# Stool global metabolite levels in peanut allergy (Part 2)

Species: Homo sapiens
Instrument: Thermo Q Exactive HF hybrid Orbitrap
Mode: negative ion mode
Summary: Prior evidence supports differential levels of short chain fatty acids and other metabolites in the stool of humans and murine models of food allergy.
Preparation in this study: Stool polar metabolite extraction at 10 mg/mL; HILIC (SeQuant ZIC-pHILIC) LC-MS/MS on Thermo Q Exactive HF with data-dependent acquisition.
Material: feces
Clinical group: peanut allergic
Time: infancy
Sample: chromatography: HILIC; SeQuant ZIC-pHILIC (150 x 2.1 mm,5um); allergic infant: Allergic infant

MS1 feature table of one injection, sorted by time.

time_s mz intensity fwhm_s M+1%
671 108.5289 4.2e4 18 -
671 123.9013 4.2e4 8 -
672 143.0343 3.1e5 41 5
672 235.0457 2.1e5 14 -
672 268.1037 2.1e5 13 -
672 196.0279 2.0e5 18 -
672 227.1147 1.9e5 13 -
672 215.0322 1.4e5 15 -
672 251.0519 1.3e5 13 -
672 218.0082 9.7e4 8 -
672 103.9981 7.0e4 31 -
672 126.0553 6.5e4 23 -
672 89.0362 5.0e4 10 -
672 307.1037 4.9e4 10 -
674 93.5235 2.8e5 19 -
674 273.0074 1.9e5 14 -
674 161.0811 1.3e5 18 -
674 141.0162 1.3e5 15 -
674 445.1308 1.2e5 24 32
674 149.0451 9.6e4 18 -
674 205.0347 9.5e4 21 -
674 101.0598 7.5e4 14 -
674 201.0373 6.9e4 26 -
674 85.0283 6.3e4 17 -
674 89.0081 6.2e4 33 -
674 103.9976 5.6e4 13 -
674 218.1236 5.5e4 17 -
674 225.0614 4.7e4 18 -
674 396.1142 4.4e4 8 -
674 400.1459 4.3e4 13 -
674 123.9012 4.1e4 10 -
675 359.1194 3.1e5 13 15
675 691.3158 1.2e5 11 38
675 149.0448 1.1e5 21 -
675 514.1774 8.6e4 21 15
675 96.9688 8.1e4 6 -
675 85.0285 8.0e4 17 -
675 111.0191 7.7e4 36 -
675 92.0462 7.3e4 15 -
675 111.0075 6.3e4 12 -
